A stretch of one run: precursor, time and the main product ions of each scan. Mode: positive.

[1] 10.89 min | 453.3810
| mass/charge | Intensity |
| :--- | :--- |
| 160.0892 | 7 |
| 187.0789 | 363 |
| 188.0846 | 90 |
| 189.0941 | 120 |
| 190.0979 | 14 |
| 201.0944 | 12 |
| 213.0935 | 6 |
| 215.1098 | 19 |
| 229.1266 | 26 |
| 453.3813 | 999 |

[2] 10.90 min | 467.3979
| mass/charge | Intensity |
| :--- | :--- |
| 201.0964 | 377 |
| 202.1016 | 114 |
| 203.1081 | 52 |
| 467.3973 | 999 |

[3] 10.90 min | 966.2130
| mass/charge | Intensity |
| :--- | :--- |
| 89.0626 | 45 |
| 95.0873 | 15 |
| 109.1037 | 23 |
| 123.1189 | 18 |
| 133.0892 | 174 |
| 165.0954 | 17 |
| 177.1153 | 81 |
| 195.1251 | 24 |
| 221.1432 | 30 |
| 239.1554 | 17 |
| 245.2289 | 39 |
| 263.2415 | 40 |
| 289.2565 | 21 |
| 307.2685 | 999 |
| 308.2735 | 223 |
| 309.2821 | 82 |
| 310.2866 | 24 |
| 311.2985 | 15 |
| 325.2789 | 17 |
| 333.2834 | 19 |
| 335.3023 | 23 |
| 351.2932 | 16 |

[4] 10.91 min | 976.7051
| mass/charge | Intensity |
| :--- | :--- |
| 89.0620 | 33 |
| 95.0869 | 15 |
| 133.0885 | 123 |
| 177.1145 | 70 |
| 221.1423 | 19 |
| 245.2309 | 41 |
| 263.2407 | 32 |
| 289.2591 | 15 |
| 307.2688 | 999 |
| 308.2719 | 231 |
| 309.2837 | 97 |
| 310.2839 | 29 |
| 311.2981 | 16 |
| 333.2877 | 23 |
| 345.2811 | 16 |
| 351.2964 | 25 |
| 972.6868 | 78 |
| 973.1890 | 123 |
| 973.6951 | 96 |
| 974.1927 | 31 |
| 974.6886 | 40 |
| 975.1880 | 34 |

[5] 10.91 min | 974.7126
| mass/charge | Intensity |
| :--- | :--- |
| 89.0623 | 61 |
| 95.0881 | 18 |
| 109.1024 | 18 |
| 133.0893 | 130 |
| 177.1154 | 82 |
| 195.1281 | 15 |
| 245.2304 | 27 |
| 263.2415 | 50 |
| 283.1797 | 22 |
| 289.2566 | 21 |
| 307.2685 | 999 |
| 308.2733 | 232 |
| 309.2817 | 115 |
| 310.2863 | 28 |
| 333.2869 | 17 |
| 335.3001 | 16 |
| 351.2975 | 24 |
| 439.3496 | 19 |
| 971.6774 | 83 |
| 972.1810 | 110 |
| 972.6874 | 184 |
| 973.1891 | 157 |

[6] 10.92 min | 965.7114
| mass/charge | Intensity |
| :--- | :--- |
| 89.0632 | 61 |
| 95.0880 | 21 |
| 131.0731 | 14 |
| 133.0890 | 147 |
| 177.1147 | 91 |
| 195.1261 | 26 |
| 221.1421 | 24 |
| 239.1540 | 21 |
| 245.2319 | 28 |
| 263.2410 | 40 |
| 283.1806 | 18 |
| 289.2568 | 25 |
| 305.2549 | 16 |
| 307.2687 | 999 |
| 308.2721 | 260 |
| 309.2820 | 78 |
| 310.2863 | 19 |
| 311.2997 | 13 |
| 325.2792 | 15 |
| 333.2847 | 16 |
| 335.2958 | 16 |
| 351.2980 | 33 |

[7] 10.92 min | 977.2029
| mass/charge | Intensity |
| :--- | :--- |
| 89.0622 | 33 |
| 133.0890 | 142 |
| 163.1496 | 16 |
| 177.1165 | 76 |
| 221.1413 | 18 |
| 245.2306 | 40 |
| 263.2418 | 45 |
| 283.2697 | 16 |
| 289.2576 | 27 |
| 307.2690 | 999 |
| 308.2726 | 220 |
| 309.2826 | 97 |
| 310.2891 | 18 |
| 311.2995 | 17 |
| 333.2843 | 15 |
| 351.2968 | 34 |
| 973.1884 | 81 |
| 973.6924 | 94 |
| 974.1960 | 44 |
| 974.6941 | 42 |
| 975.1879 | 37 |
| 975.6921 | 32 |

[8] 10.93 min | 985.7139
| mass/charge | Intensity |
| :--- | :--- |
| 87.0469 | 15 |
| 89.0623 | 47 |
| 95.0876 | 13 |
| 121.1041 | 13 |
| 131.0733 | 13 |
| 133.0891 | 144 |
| 177.1166 | 72 |
| 221.1442 | 22 |
| 245.2307 | 36 |
| 263.2415 | 42 |
| 283.2700 | 27 |
| 289.2586 | 31 |
| 305.2508 | 15 |
| 307.2687 | 999 |
| 308.2718 | 192 |
| 309.2822 | 72 |
| 311.3065 | 14 |
| 333.2838 | 18 |
| 335.3002 | 15 |
| 345.2812 | 17 |
| 351.2963 | 39 |
| 439.3511 | 19 |

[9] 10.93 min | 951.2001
| mass/charge | Intensity |
| :--- | :--- |
| 89.0621 | 41 |
| 133.0887 | 145 |
| 137.1351 | 15 |
| 175.1000 | 16 |
| 177.1148 | 63 |
| 195.1255 | 29 |
| 221.1439 | 18 |
| 239.1528 | 28 |
| 245.2313 | 28 |
| 263.2416 | 35 |
| 283.1795 | 24 |
| 283.2677 | 21 |
| 289.2562 | 26 |
| 307.2690 | 999 |
| 308.2727 | 223 |
| 309.2838 | 204 |
| 310.2884 | 33 |
| 311.2971 | 18 |
| 335.3006 | 29 |
| 351.2950 | 26 |
| 948.6552 | 14 |
| 949.6686 | 109 |

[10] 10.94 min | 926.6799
| mass/charge | Intensity |
| :--- | :--- |
| 89.0621 | 64 |
| 109.1045 | 17 |
| 133.0888 | 152 |
| 161.1343 | 20 |
| 163.1524 | 17 |
| 177.1149 | 75 |
| 195.1283 | 27 |
| 239.1551 | 32 |
| 245.2287 | 30 |
| 263.2430 | 53 |
| 283.1784 | 32 |
| 283.2691 | 81 |
| 284.2708 | 23 |
| 289.2547 | 18 |
| 307.2693 | 999 |
| 308.2729 | 203 |
| 309.2840 | 166 |
| 310.2903 | 33 |
| 333.2867 | 24 |
| 335.3021 | 63 |
| 351.2971 | 40 |
| 921.5482 | 29 |

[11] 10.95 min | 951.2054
| mass/charge | Intensity |
| :--- | :--- |
| 89.0626 | 54 |
| 123.1194 | 17 |
| 133.0893 | 174 |
| 177.1156 | 66 |
| 195.1265 | 33 |
| 221.1434 | 21 |
| 239.1530 | 28 |
| 245.2302 | 28 |
| 263.2419 | 52 |
| 283.1829 | 29 |
| 289.2603 | 26 |
| 305.2592 | 15 |
| 307.2691 | 999 |
| 308.2721 | 201 |
| 309.2835 | 196 |
| 310.2865 | 42 |
| 311.2951 | 22 |
| 327.2040 | 22 |
| 333.2893 | 19 |
| 335.2991 | 17 |
| 351.2955 | 27 |
| 949.6697 | 111 |

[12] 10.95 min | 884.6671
| mass/charge | Intensity |
| :--- | :--- |
| 89.0627 | 72 |
| 109.1029 | 24 |
| 123.1211 | 22 |
| 133.0895 | 190 |
| 149.1357 | 26 |
| 177.1151 | 84 |
| 195.1250 | 26 |
| 221.1447 | 20 |
| 239.1548 | 30 |
| 245.2327 | 42 |
| 263.2433 | 69 |
| 283.1820 | 31 |
| 283.2692 | 110 |
| 289.2574 | 53 |
| 305.2520 | 20 |
| 307.2696 | 999 |
| 308.2719 | 232 |
| 309.2840 | 351 |
| 310.2876 | 101 |
| 335.3038 | 96 |
| 336.3076 | 23 |
| 833.4875 | 27 |

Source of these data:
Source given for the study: food metagenome
Instrument: maXis
Extract: ethanol
Material: food and beverage
Method: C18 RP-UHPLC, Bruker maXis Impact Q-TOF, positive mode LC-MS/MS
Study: Global Foodomics dataset 3500
